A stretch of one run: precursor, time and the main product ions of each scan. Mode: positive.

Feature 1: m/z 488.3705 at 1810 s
strong (>30%): 205.1578 233.1525 251.1630
medium (5-30%): 135.0798 149.0953 163.1474 191.1421 209.1527 215.1417 345.2045

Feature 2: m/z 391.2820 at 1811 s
strong (>30%): 113.1376 148.9933 279.1294
medium (5-30%): 85.1093 167.0420 233.0291 261.0934 289.0775 373.3960 391.2874

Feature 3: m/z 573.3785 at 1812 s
strong (>30%): 102.1266 109.1011 169.0234 237.7971 286.3107 423.3664 449.9648 461.3432 499.2901 501.7830

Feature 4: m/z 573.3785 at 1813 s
strong (>30%): 555.3261
medium (5-30%): 460.8286 461.4810 515.4942 556.3694 564.7412
weak (<5%): 383.4441 517.4222 527.6670 537.4517

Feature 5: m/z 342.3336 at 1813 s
strong (>30%): 314.3404 324.3246 342.3288
medium (5-30%): 282.3142 286.2808 300.3249
weak (<5%): 95.0847 97.1005 298.3089 312.3246

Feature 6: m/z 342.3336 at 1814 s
strong (>30%): 314.3726 324.3799
medium (5-30%): 268.0854 298.2912 325.3527
weak (<5%): 250.2793 296.3327

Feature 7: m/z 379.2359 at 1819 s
strong (>30%): 308.1852 361.3537
medium (5-30%): 123.0963 165.1898 309.1813 319.3583 321.3761 323.0414 343.3820 351.4248

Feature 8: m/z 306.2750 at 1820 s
strong (>30%): 251.0168 288.2713 289.2955
medium (5-30%): 97.1227 180.2217 243.1729 248.8057 250.1234 263.1691 264.2063

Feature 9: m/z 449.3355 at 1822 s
strong (>30%): 431.3897
medium (5-30%): 389.4272 391.4081 393.2233 413.4532 432.3685
weak (<5%): 109.1108 347.3447 375.3560 403.4503

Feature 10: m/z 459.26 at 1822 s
strong (>30%): 403.1985
medium (5-30%): 347.1389 402.2249 403.2382 459.2586

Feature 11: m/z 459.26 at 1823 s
strong (>30%): 403.2705
medium (5-30%): 402.4431 441.3474
weak (<5%): 333.2650 442.2851

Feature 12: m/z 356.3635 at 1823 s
strong (>30%): 295.2983 338.3762
medium (5-30%): 100.0752 109.1004 234.1565 286.0105 296.3300 300.1674 310.3438 326.3412

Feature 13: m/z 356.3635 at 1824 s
strong (>30%): 295.3433 338.3811
medium (5-30%): 300.2851 328.3659 339.2561
weak (<5%): 282.2339 301.3281 309.3218

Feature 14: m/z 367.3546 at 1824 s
strong (>30%): 95.0849 97.1005 109.1005 111.1161 123.1162 137.1318 151.1475 322.3092
medium (5-30%): 121.1003 349.3460

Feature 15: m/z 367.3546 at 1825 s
strong (>30%): 349.3395
medium (5-30%): 123.0693 151.1879 299.2888 309.2180 311.3256 350.2543
weak (<5%): 137.1467 165.1055 339.3702

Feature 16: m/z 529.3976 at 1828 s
strong (>30%): 417.2172 473.2794
medium (5-30%): 211.0513 267.1135 361.1552

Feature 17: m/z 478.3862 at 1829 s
strong (>30%): 97.0641 102.1272 109.1005 113.0586 123.1163 167.9919 175.8197 283.2603 311.2944 460.4197

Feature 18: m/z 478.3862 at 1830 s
strong (>30%): 460.3249 461.3549 478.3925
medium (5-30%): 272.3363 391.3541 415.3891 420.3250 432.4131 433.4652 443.3710

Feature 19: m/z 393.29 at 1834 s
strong (>30%): 113.1250 149.0100 150.0101 151.0742 280.2122 281.1548 335.3785 375.3446 376.3105
medium (5-30%): 263.1907

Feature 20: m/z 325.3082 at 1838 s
strong (>30%): 95.0849 97.1005 109.1006 111.1162 123.1161 135.0797 137.1322 163.1474 289.2876 307.2979

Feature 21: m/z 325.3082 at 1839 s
strong (>30%): 307.3270
medium (5-30%): 185.1779 213.1878 227.1808 241.2116 255.2870 269.2374 280.2127 289.2989 308.1441

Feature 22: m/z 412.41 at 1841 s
strong (>30%): 301.1884 395.3681
medium (5-30%): 171.0164 356.2807 357.3795 394.3888
weak (<5%): 189.0646

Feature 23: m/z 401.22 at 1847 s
strong (>30%): 345.1462 383.3565
medium (5-30%): 346.2465 365.2971 384.3708
weak (<5%): 163.1182 243.1584 289.2079 343.3980 355.3883

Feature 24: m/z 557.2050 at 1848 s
strong (>30%): 539.9989
medium (5-30%): 183.0796 339.9437 501.3127 538.4613 549.1109
weak (<5%): 497.3798 500.5381

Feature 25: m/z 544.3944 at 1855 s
strong (>30%): 457.2982 488.4133 526.4551 527.3744
medium (5-30%): 390.3915 432.2631 481.3844 486.4638 487.6989 509.2897

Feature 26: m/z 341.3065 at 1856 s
strong (>30%): 95.1094 267.3055 285.3140 323.3265
medium (5-30%): 109.1203 123.1561 155.1547 170.0971 228.2460 249.2812

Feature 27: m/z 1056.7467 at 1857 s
strong (>30%): 227.1858
medium (5-30%): 255.2055 359.3008 1038.7708 1039.8621
weak (<5%): 271.3075 487.3669 513.4350 531.4047

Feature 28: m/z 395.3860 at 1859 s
strong (>30%): 95.0849 97.1005 109.1006 111.1163 123.1163 137.1320 151.1475
medium (5-30%): 125.1320 165.1631 191.1787

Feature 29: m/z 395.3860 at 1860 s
strong (>30%): 95.1104 109.0967 123.1215 125.0930 137.1201 151.1386 165.1470 193.1961 359.3840 377.3401

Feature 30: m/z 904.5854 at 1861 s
strong (>30%): 887.7270
medium (5-30%): 227.1835 287.0644 645.5755 817.6052 886.6370
weak (<5%): 693.4012 719.6995 820.7474 869.8195

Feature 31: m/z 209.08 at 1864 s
strong (>30%): 149.0396 166.9517 191.0598
medium (5-30%): 182.1780
weak (<5%): 139.1287 153.0851 181.0988

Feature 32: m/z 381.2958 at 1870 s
strong (>30%): 363.3032
medium (5-30%): 109.1180 123.1327 137.1448 151.1175 165.2018 279.2357 295.3537 325.2585 345.3468

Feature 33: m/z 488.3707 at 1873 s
strong (>30%): 205.1579 233.1526 251.1631
medium (5-30%): 135.0798 149.0955 163.1473 191.1422 209.1527 215.1422 345.2045

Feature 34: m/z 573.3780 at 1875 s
strong (>30%): 555.3793
medium (5-30%): 461.2455 515.4266 517.2926 528.1525 529.5369 554.7033 556.2349 564.5806
weak (<5%): 443.3851

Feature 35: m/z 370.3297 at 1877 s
strong (>30%): 352.3829
medium (5-30%): 310.3800 312.3753 324.3728 334.3308 340.4117 353.3488
weak (<5%): 95.1164

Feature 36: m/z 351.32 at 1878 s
strong (>30%): 333.3315
medium (5-30%): 123.1144 137.1433 151.1982 183.1366 207.1589 225.2026 239.2733 267.1963 305.3271

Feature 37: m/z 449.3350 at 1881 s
strong (>30%): 431.3969
medium (5-30%): 123.1039 165.1725 389.4297 391.4020 393.2161 403.4705 413.3307 432.3864
weak (<5%): 361.4367

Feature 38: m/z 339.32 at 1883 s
strong (>30%): 303.3304 321.3196 339.3152
medium (5-30%): 95.1022 97.0961 111.1236 123.1617 211.2490 247.2854 283.2675

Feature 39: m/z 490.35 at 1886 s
strong (>30%): 377.1853 378.1889
medium (5-30%): 206.1613 233.1528 234.1555 252.1660 253.1696 321.1239 322.1263 434.2523

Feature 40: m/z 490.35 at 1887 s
strong (>30%): 434.2800 473.4035
medium (5-30%): 433.2971 455.3115 472.6609
weak (<5%): 329.2249

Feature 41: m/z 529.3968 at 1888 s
strong (>30%): 417.2171 473.2794
medium (5-30%): 211.0517 267.1133 361.1546

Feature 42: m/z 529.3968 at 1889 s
strong (>30%): 473.2390
medium (5-30%): 417.2189 511.3286
weak (<5%): 473.9845 512.2736

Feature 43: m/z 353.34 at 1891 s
strong (>30%): 109.1006 353.3382
medium (5-30%): 95.0849 97.1005 111.1162 123.1162 125.0955 137.1317 149.1318 151.1474

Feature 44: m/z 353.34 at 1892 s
strong (>30%): 317.3683 335.2901 336.3394
medium (5-30%): 82.9937 109.1371 123.1079 125.1553 149.1108 151.1316 191.2086

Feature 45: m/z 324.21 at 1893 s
strong (>30%): 279.1583 306.3818
medium (5-30%): 163.1489 240.0797 268.2820 278.1976 282.3519
weak (<5%): 153.1664 170.1919 296.3180

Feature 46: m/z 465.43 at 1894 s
strong (>30%): 95.0848 109.1006 111.1162 123.1163 137.1320 151.1475 447.4180
medium (5-30%): 97.1005 111.0798 163.1473

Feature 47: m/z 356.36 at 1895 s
strong (>30%): 295.2981 338.3404
medium (5-30%): 282.2778 286.0077 296.3288 300.3240 310.3467 314.3404 326.3433 328.3549

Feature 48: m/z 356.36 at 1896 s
strong (>30%): 338.3946 356.3565
medium (5-30%): 296.3309 300.2855 310.3309 339.3297
weak (<5%): 301.1923 311.3589 324.0979

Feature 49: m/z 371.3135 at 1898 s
strong (>30%): 129.0526 259.2080 260.2079
medium (5-30%): 111.0604 130.0339 147.0660 148.0800 241.1835 242.2026 354.4010

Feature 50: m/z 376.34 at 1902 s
strong (>30%): 321.1358 358.3815 359.2656
medium (5-30%): 113.0915 265.1933 293.2334 302.3565 313.3836 331.3758 341.3166

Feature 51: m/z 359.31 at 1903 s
strong (>30%): 341.3158
medium (5-30%): 149.1677 191.2359 201.2178 215.2439 342.3600
weak (<5%): 233.2369 303.2381

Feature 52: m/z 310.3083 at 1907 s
strong (>30%): 275.3315 293.3031
medium (5-30%): 170.1898 184.1800 198.2106 212.1897 226.1961 240.2656 292.3128
weak (<5%): 268.2749

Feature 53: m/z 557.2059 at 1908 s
strong (>30%): 540.0246
medium (5-30%): 183.1373 339.9815 501.3844 538.5587 548.9024
weak (<5%): 494.4207 499.3981 500.3562

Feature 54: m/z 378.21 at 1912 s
strong (>30%): 322.1814 360.3561
medium (5-30%): 99.1366 113.1517 123.1575 266.2529 318.2368 336.4151 343.3902 361.2752

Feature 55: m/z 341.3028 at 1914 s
strong (>30%): 95.0807 97.1118 267.2853 285.2847 323.3206
medium (5-30%): 81.0787 83.1155 109.1147 111.0978 137.1636

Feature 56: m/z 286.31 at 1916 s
strong (>30%): 268.3294
medium (5-30%): 269.2005

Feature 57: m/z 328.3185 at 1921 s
strong (>30%): 298.2987 310.3445
medium (5-30%): 253.0702 299.3410 311.2220
weak (<5%): 219.1698 251.0258 280.3104 283.3495 300.2137

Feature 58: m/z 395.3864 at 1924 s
strong (>30%): 95.0849 97.1005 109.1006 111.1162 123.1163 137.1319 151.1475
medium (5-30%): 149.1319 165.1631 191.1787

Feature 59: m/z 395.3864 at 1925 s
strong (>30%): 109.0937 123.1048 151.1373 165.1410 193.1790 359.3537 377.3305
medium (5-30%): 111.1265 125.1242 137.1092

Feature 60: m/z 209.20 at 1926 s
strong (>30%): 209.2002
medium (5-30%): 100.1114 139.1225 182.1896
weak (<5%): 149.0226 153.1380 166.1586

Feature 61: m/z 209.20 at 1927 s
strong (>30%): 149.0233 167.0210 191.0821
weak (<5%): 135.1208 153.1809

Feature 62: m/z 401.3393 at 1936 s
strong (>30%): 365.3546 383.3911
medium (5-30%): 163.2000 175.0715 253.2477 275.3288 341.4175 345.3375 366.4514 384.3816

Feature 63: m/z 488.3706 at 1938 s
strong (>30%): 205.1579 233.1526 251.1631
medium (5-30%): 135.0798 149.0955 191.1423 195.1371 209.1528 215.1421 345.2044

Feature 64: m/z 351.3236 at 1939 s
strong (>30%): 95.0848 97.1005 109.1006 123.1163 137.1320 151.1475 165.1632 183.1373 333.3138 351.3216

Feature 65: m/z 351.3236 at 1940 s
strong (>30%): 333.3706
medium (5-30%): 165.1965 183.1240 207.2261 225.1912 239.2355 253.2336 267.2604 305.3279 315.3472

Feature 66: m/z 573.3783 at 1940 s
strong (>30%): 102.1273 123.1169 287.3132 299.0888 328.0790 386.4768 457.2867 461.3417 499.2901 555.3627

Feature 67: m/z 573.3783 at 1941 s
strong (>30%): 555.4817
medium (5-30%): 286.3360 461.3661 515.5607 517.3378 527.5350 554.4357 556.3821 564.6338
weak (<5%): 529.4909

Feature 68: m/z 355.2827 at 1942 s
strong (>30%): 130.9696 233.1422 243.2337 299.1825 337.2782
medium (5-30%): 113.0708 242.2242 267.0442 285.2139 309.3366

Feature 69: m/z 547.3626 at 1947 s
strong (>30%): 529.5115 530.4603
medium (5-30%): 475.4534 487.3745 489.5613 491.2602
weak (<5%): 502.4904 511.5173 515.4465 528.6115

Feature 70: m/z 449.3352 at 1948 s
strong (>30%): 431.4042
medium (5-30%): 123.1609 389.3489 391.3864 393.2796 413.4093 430.7839 432.3377
weak (<5%): 137.1268 403.4610

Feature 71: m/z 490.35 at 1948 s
strong (>30%): 377.1862 378.1893 434.2514
medium (5-30%): 321.1236 322.1268 433.2483
weak (<5%): 252.1666

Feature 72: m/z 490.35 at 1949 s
strong (>30%): 434.2536 473.3340
medium (5-30%): 378.1593 433.3778 472.4139
weak (<5%): 455.2508

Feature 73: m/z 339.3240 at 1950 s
strong (>30%): 95.0848 97.1005 109.1005 111.1164 121.1006 123.1162 135.1162
medium (5-30%): 137.1315 149.1316 256.2624

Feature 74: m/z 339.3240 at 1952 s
strong (>30%): 321.3040
medium (5-30%): 97.1218 109.1386 123.0965 135.1405 151.1682 265.2955 283.2134 304.2643 322.2619

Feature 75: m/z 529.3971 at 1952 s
strong (>30%): 417.2169 473.2794
medium (5-30%): 211.0509 267.1132 361.1546

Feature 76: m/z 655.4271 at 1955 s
strong (>30%): 638.3793
medium (5-30%): 270.3199 597.4949 599.3265 637.4412
weak (<5%): 371.3877 523.5562 567.3810 595.6623 646.8220

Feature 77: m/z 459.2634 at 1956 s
strong (>30%): 403.2372
weak (<5%): 403.9126 441.3256

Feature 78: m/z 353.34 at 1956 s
strong (>30%): 109.1005 353.3383
medium (5-30%): 95.0848 97.1005 111.1162 123.1161 125.0955 149.1317 151.1474 191.1786

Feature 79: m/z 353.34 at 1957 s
strong (>30%): 191.1867 317.3297 335.3316
medium (5-30%): 97.0887 109.0781 123.0980 137.1490 149.1698 233.2303 336.3304

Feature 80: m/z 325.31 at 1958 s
strong (>30%): 95.0848 109.1006 307.2978
medium (5-30%): 97.1004 107.0847 111.1160 121.1006 123.1163 135.1163 289.2871

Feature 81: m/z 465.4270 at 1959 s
strong (>30%): 109.1006 123.1163 151.1475 447.4179
medium (5-30%): 95.0848 97.1005 111.0797 111.1162 137.1319 429.4066

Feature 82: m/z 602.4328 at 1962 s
strong (>30%): 270.3112 515.4172 584.5923 585.4628
medium (5-30%): 313.3715 539.4291 557.3675 567.5145 583.6710 593.6171

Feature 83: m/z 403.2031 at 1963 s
strong (>30%): 291.0767 347.1389 403.2014
medium (5-30%): 197.0354

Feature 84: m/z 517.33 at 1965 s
strong (>30%): 404.2048 405.2081 461.2716
medium (5-30%): 227.1998 348.1428 349.1452 387.2066 403.2015 443.2688 460.2673

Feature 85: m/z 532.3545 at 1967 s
strong (>30%): 293.2035 363.1640 364.1695 420.1973
medium (5-30%): 213.0299 292.2005 307.1079 308.0775 308.1119 419.1950

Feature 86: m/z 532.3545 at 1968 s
strong (>30%): 476.3181 514.4554
medium (5-30%): 420.2833 474.5552 475.4469 487.4424 515.3960
weak (<5%): 419.3040

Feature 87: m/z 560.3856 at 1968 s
strong (>30%): 403.2013 459.2638 515.3254
medium (5-30%): 347.1391 501.3299

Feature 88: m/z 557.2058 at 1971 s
strong (>30%): 540.0611
medium (5-30%): 183.1773 340.0106 501.3357
weak (<5%): 538.5187

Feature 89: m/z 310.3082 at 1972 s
strong (>30%): 212.2171 226.2305 240.2589 254.3133 275.2778 293.3187
medium (5-30%): 72.1024 170.2019 184.2319 292.3257

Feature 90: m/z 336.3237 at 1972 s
strong (>30%): 301.2876 319.2979 336.3248
medium (5-30%): 95.0849 97.1005 109.1006 123.1162 135.1163 137.1320 149.1319

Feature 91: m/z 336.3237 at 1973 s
strong (>30%): 301.3006 319.3211
medium (5-30%): 226.2667 240.2622
weak (<5%): 170.1781 198.1990 212.2093 254.2424 266.2552 280.2424

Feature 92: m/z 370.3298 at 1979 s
strong (>30%): 352.3571
medium (5-30%): 310.3099 328.3894 334.3430 353.4168
weak (<5%): 95.0869 324.3397 335.3447

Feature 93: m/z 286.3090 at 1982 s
strong (>30%): 268.3154 269.3026
medium (5-30%): 226.1845
weak (<5%): 251.2061

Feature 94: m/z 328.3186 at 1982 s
strong (>30%): 298.3088 328.3195
medium (5-30%): 280.2982 311.2927
weak (<5%): 97.1004 270.3145 310.3083

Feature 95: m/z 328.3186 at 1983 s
strong (>30%): 298.3480 310.3462 311.3019
medium (5-30%): 253.0736 299.3046
weak (<5%): 250.9164 283.1752 293.1709 300.3506

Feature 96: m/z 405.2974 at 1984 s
strong (>30%): 99.0806 247.0697 289.1219 387.3138
medium (5-30%): 127.1267 149.0102 261.1199 265.1122 275.2086 279.2293

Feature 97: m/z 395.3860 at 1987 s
strong (>30%): 95.0848 97.1005 109.1006 111.1162 123.1163 137.1319 151.1475
medium (5-30%): 149.1318 165.1630 191.1789

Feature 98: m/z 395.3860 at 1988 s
strong (>30%): 377.3625
medium (5-30%): 109.1020 123.0812 151.1589 165.2165 193.1920 335.3011 351.3525 359.4231 395.3825

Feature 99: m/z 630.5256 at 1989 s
strong (>30%): 518.4432
medium (5-30%): 341.2971 342.3363 475.4229 476.4432 519.4149
weak (<5%): 517.5886 612.4625 613.5565

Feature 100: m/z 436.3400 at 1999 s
strong (>30%): 391.2886
medium (5-30%): 418.4296 419.3738

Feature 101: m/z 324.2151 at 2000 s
strong (>30%): 279.1285
medium (5-30%): 254.2494 268.2977 289.2999 306.1658 307.2608
weak (<5%): 83.1123 109.1155 125.1481 137.0342

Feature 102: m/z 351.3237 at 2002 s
strong (>30%): 95.0849 97.1005 109.1006 111.1163 123.1163 137.1320 151.1475 183.1373 333.3137 351.3225

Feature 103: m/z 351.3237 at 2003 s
strong (>30%): 333.3400
medium (5-30%): 183.1445 207.1880 225.1840 239.2054 249.2362 253.2270 267.2180 281.2539 315.3211

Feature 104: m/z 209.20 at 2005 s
strong (>30%): 149.0641 167.0791 191.0433
medium (5-30%): 182.2161
weak (<5%): 191.9730

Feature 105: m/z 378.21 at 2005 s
strong (>30%): 103.8772 120.1087 121.1004 135.1175 215.9548 226.2489 276.1481 284.1526 287.3288 360.3309

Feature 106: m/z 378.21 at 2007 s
strong (>30%): 360.3574 361.2562
medium (5-30%): 95.0970 97.1366 99.1202 113.1110 248.2729 308.3634 333.2108 350.2183

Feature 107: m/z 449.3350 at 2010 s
strong (>30%): 431.3599
medium (5-30%): 123.0747 151.1801 389.3969 391.4822 393.3844 403.3471 413.4058 432.2550
weak (<5%): 307.2895

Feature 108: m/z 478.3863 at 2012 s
strong (>30%): 460.4427 461.3046
medium (5-30%): 300.3466 391.3290 433.3578 442.4892 459.5633
weak (<5%): 151.1949 443.3907 462.1586

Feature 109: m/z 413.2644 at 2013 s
strong (>30%): 301.1704 395.4183
medium (5-30%): 171.0571 302.2022 352.3087 357.2868 366.4221 396.4516
weak (<5%): 189.0504

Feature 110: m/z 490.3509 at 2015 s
strong (>30%): 473.3713
medium (5-30%): 151.1674 273.0818 329.2343 455.2125
weak (<5%): 378.3188 434.4281

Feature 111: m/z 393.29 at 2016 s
strong (>30%): 113.0807 148.9857 150.0115 151.0367 280.1463 281.1374 335.3643 375.3423 376.2575
medium (5-30%): 279.1897

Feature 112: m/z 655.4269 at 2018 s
strong (>30%): 637.5439 638.4285
medium (5-30%): 215.2024 371.3005 449.2951 543.3871 563.3959 581.5030 597.5902 599.1808

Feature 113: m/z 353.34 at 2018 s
strong (>30%): 109.1006 353.3377
medium (5-30%): 95.0849 97.1005 111.1162 123.1162 125.0956 149.1319 151.1475 335.3295

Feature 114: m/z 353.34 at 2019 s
strong (>30%): 317.3315 335.3621
medium (5-30%): 95.1303 97.0988 109.0672 111.1136 123.1513 177.2249 191.1394 336.4089

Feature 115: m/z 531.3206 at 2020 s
strong (>30%): 419.1964 475.2585
medium (5-30%): 292.2008 307.1083 363.1635
weak (<5%): 213.0304 269.0926

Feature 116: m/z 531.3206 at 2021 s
strong (>30%): 475.2502
medium (5-30%): 419.2306
weak (<5%): 513.4480

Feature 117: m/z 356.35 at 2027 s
strong (>30%): 338.3403 356.3521
medium (5-30%): 310.3453 328.3564
weak (<5%): 270.3167 282.2788 284.3285 296.3286 314.3418 326.3397

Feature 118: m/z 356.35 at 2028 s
strong (>30%): 338.3449
medium (5-30%): 310.3860 339.3239
weak (<5%): 295.3580 314.3920

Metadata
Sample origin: Homo sapiens
Mass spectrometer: LTQ Orbitrap Velos
Preparation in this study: MPLEx chloroform/methanol extraction, lipid (organic) phase analysed by LC-MS/MS on LTQ Orbitrap Velos, HSS T3 column, positive mode.
Study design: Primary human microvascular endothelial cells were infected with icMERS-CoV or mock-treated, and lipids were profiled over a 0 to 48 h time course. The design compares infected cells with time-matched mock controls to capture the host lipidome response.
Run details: method: lipidomics, positive mode, HSS T3 column, LTQ Orbitrap Velos; treatment: icMERS-CoV infection; time: 0 h; extract: MPLEx chloroform phase (lipids); material: primary human microvascular endothelial cells
Study: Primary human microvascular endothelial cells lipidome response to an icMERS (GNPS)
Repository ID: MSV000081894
